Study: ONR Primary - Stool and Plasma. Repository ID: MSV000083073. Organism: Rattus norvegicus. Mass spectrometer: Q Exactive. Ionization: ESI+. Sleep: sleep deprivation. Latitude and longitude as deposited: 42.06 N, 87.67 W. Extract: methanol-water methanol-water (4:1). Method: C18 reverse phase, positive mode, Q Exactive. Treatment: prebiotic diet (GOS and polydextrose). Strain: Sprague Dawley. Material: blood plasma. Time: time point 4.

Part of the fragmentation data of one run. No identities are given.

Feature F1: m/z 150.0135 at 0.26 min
m/z = 62.9825 | int = 69
m/z = 82.9454 | int = 24
m/z = 120.0034 | int = 100
m/z = 121.0067 | int = 2
m/z = 150.0137 | int = 60

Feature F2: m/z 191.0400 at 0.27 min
m/z = 62.9825 | int = 6
m/z = 134.0189 | int = 1
m/z = 173.0297 | int = 22
m/z = 174.0139 | int = 1
m/z = 174.0336 | int = 1
m/z = 174.9979 | int = 1
m/z = 191.0403 | int = 100

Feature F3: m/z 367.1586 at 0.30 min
m/z = 74.0970 | int = 4
m/z = 80.9484 | int = 3
m/z = 134.0188 | int = 3
m/z = 135.0029 | int = 28
m/z = 140.0682 | int = 100
m/z = 141.0720 | int = 3
m/z = 191.0402 | int = 19
m/z = 191.0766 | int = 18
m/z = 194.0222 | int = 3

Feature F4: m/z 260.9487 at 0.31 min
m/z = 80.9484 | int = 53
m/z = 82.9455 | int = 98
m/z = 135.0029 | int = 100
m/z = 140.0318 | int = 6
m/z = 140.9034 | int = 7
m/z = 142.9007 | int = 5
m/z = 143.0315 | int = 11
m/z = 200.9749 | int = 6
m/z = 203.0151 | int = 20
m/z = 229.0317 | int = 9

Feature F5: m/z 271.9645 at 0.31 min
m/z = 62.9825 | int = 4
m/z = 80.9484 | int = 11
m/z = 82.9454 | int = 5
m/z = 96.9222 | int = 11
m/z = 98.9193 | int = 5
m/z = 135.0027 | int = 3
m/z = 212.9746 | int = 5
m/z = 214.0062 | int = 100
m/z = 215.0100 | int = 4
m/z = 271.9646 | int = 8

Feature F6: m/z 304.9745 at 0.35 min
m/z = 80.9486 | int = 8
m/z = 135.0029 | int = 100
m/z = 143.0316 | int = 12
m/z = 164.0298 | int = 6
m/z = 164.9190 | int = 35
m/z = 164.9309 | int = 12
m/z = 184.0585 | int = 20
m/z = 184.9798 | int = 9
m/z = 186.9120 | int = 14
m/z = 204.9129 | int = 6

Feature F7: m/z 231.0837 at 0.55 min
m/z = 50.9930 | int = 6
m/z = 84.9604 | int = 8
m/z = 102.0554 | int = 19
m/z = 186.1125 | int = 25
m/z = 231.0844 | int = 100

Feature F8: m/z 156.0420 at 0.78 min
m/z = 72.9378 | int = 65
m/z = 74.0971 | int = 15
m/z = 90.9482 | int = 31
m/z = 110.0716 | int = 17
m/z = 113.9639 | int = 100
m/z = 115.9644 | int = 11
m/z = 130.0630 | int = 9
m/z = 131.9744 | int = 60
m/z = 132.9764 | int = 8
m/z = 156.0421 | int = 87

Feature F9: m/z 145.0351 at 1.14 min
m/z = 84.9602 | int = 7
m/z = 97.0081 | int = 8
m/z = 118.0654 | int = 13
m/z = 121.9664 | int = 10
m/z = 122.0194 | int = 100
m/z = 145.0347 | int = 4

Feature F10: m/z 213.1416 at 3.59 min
m/z = 88.0761 | int = 2
m/z = 129.0480 | int = 22
m/z = 131.0271 | int = 6
m/z = 145.0428 | int = 33
m/z = 147.0218 | int = 4
m/z = 149.9402 | int = 2
m/z = 179.0992 | int = 6
m/z = 195.1313 | int = 19
m/z = 197.1108 | int = 9
m/z = 213.1418 | int = 100

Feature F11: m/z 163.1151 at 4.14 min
m/z = 72.9378 | int = 36
m/z = 80.9456 | int = 4
m/z = 90.9483 | int = 16
m/z = 105.0339 | int = 4
m/z = 113.9640 | int = 100
m/z = 116.9665 | int = 9
m/z = 131.9743 | int = 57
m/z = 139.9822 | int = 19
m/z = 140.0300 | int = 10
m/z = 154.9905 | int = 7

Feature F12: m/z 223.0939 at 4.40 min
m/z = 56.9657 | int = 12
m/z = 83.9731 | int = 7
m/z = 84.9600 | int = 11
m/z = 129.8710 | int = 8
m/z = 176.9801 | int = 34
m/z = 182.9962 | int = 18
m/z = 199.9966 | int = 33
m/z = 201.0067 | int = 100
m/z = 219.0176 | int = 63
m/z = 223.0940 | int = 61

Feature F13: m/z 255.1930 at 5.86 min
m/z = 84.9604 | int = 12
m/z = 109.0652 | int = 29
m/z = 176.9383 | int = 9
m/z = 181.0496 | int = 13
m/z = 204.9341 | int = 12
m/z = 216.8939 | int = 7
m/z = 222.9460 | int = 8
m/z = 232.9289 | int = 23
m/z = 250.9393 | int = 17
m/z = 255.1929 | int = 100

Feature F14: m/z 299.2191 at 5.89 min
m/z = 57.0227 | int = 3
m/z = 276.1555 | int = 11
m/z = 282.2784 | int = 4
m/z = 286.9018 | int = 4
m/z = 299.2186 | int = 100

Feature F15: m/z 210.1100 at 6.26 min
m/z = 69.0705 | int = 14
m/z = 81.0705 | int = 10
m/z = 83.0861 | int = 6
m/z = 84.9604 | int = 7
m/z = 93.0707 | int = 6
m/z = 95.0858 | int = 9
m/z = 112.9862 | int = 8
m/z = 210.1102 | int = 100

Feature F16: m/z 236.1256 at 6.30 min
m/z = 57.0707 | int = 36
m/z = 61.0482 | int = 10
m/z = 79.0073 | int = 10
m/z = 84.9602 | int = 22
m/z = 129.1180 | int = 11
m/z = 176.2218 | int = 11
m/z = 179.1068 | int = 49
m/z = 194.1148 | int = 25
m/z = 212.9462 | int = 13
m/z = 236.1260 | int = 100

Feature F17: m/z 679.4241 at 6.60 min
m/z = 94.9868 | int = 3
m/z = 341.1787 | int = 89
m/z = 341.2201 | int = 6
m/z = 342.1815 | int = 12
m/z = 358.1541 | int = 4
m/z = 359.1890 | int = 100
m/z = 360.1924 | int = 9
m/z = 377.2000 | int = 22
m/z = 382.2060 | int = 7
m/z = 657.2370 | int = 3

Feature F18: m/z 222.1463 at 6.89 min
m/z = 65.0893 | int = 6
m/z = 81.0664 | int = 5
m/z = 81.0706 | int = 6
m/z = 84.9603 | int = 11
m/z = 91.0440 | int = 6
m/z = 95.0859 | int = 10
m/z = 119.0492 | int = 9
m/z = 187.1480 | int = 8
m/z = 199.9957 | int = 7
m/z = 222.1463 | int = 100

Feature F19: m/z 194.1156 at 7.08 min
m/z = 58.0659 | int = 11
m/z = 71.9407 | int = 3
m/z = 111.9685 | int = 8
m/z = 112.9669 | int = 4
m/z = 129.9786 | int = 5
m/z = 130.9773 | int = 3
m/z = 135.0441 | int = 33
m/z = 136.0473 | int = 2
m/z = 148.9769 | int = 2
m/z = 194.1166 | int = 100

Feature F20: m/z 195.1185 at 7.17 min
m/z = 58.0660 | int = 5
m/z = 72.9378 | int = 17
m/z = 112.9671 | int = 7
m/z = 113.9639 | int = 100
m/z = 131.9743 | int = 80
m/z = 135.0441 | int = 15
m/z = 149.9847 | int = 6
m/z = 154.9899 | int = 9
m/z = 173.0010 | int = 7
m/z = 195.1208 | int = 8

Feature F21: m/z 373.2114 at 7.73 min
m/z = 52.8229 | int = 2
m/z = 59.6664 | int = 2
m/z = 77.8232 | int = 2
m/z = 98.7033 | int = 2
m/z = 125.0332 | int = 3
m/z = 129.8201 | int = 3
m/z = 132.8103 | int = 2
m/z = 302.2453 | int = 5
m/z = 314.5453 | int = 3
m/z = 373.2112 | int = 100

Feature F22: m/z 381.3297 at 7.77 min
m/z = 55.9217 | int = 6
m/z = 68.0986 | int = 5
m/z = 129.0482 | int = 15
m/z = 145.0429 | int = 22
m/z = 161.9752 | int = 7
m/z = 176.8421 | int = 6
m/z = 232.0029 | int = 7
m/z = 298.8980 | int = 7
m/z = 354.2083 | int = 17
m/z = 381.3299 | int = 100

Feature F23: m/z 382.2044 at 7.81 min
m/z = 72.9378 | int = 10
m/z = 89.9643 | int = 14
m/z = 129.0479 | int = 14
m/z = 145.0431 | int = 27
m/z = 352.1927 | int = 24
m/z = 354.2088 | int = 100
m/z = 355.2118 | int = 14
m/z = 363.3214 | int = 7
m/z = 369.9063 | int = 7
m/z = 382.2046 | int = 17

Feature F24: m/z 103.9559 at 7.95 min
m/z = 58.0660 | int = 15
m/z = 62.9298 | int = 100

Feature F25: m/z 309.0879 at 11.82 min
m/z = 90.9774 | int = 3
m/z = 186.9928 | int = 3
m/z = 204.0187 | int = 3
m/z = 227.0358 | int = 12
m/z = 228.0196 | int = 9
m/z = 229.0150 | int = 9
m/z = 251.0351 | int = 4
m/z = 268.0617 | int = 100
m/z = 269.0638 | int = 5
m/z = 309.0883 | int = 10

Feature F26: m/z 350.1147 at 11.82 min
m/z = 115.9833 | int = 4
m/z = 222.8222 | int = 4
m/z = 225.7921 | int = 3
m/z = 227.0343 | int = 6
m/z = 228.0211 | int = 4
m/z = 229.0151 | int = 4
m/z = 268.0617 | int = 100
m/z = 269.0640 | int = 3
m/z = 300.9781 | int = 4
m/z = 309.0879 | int = 30
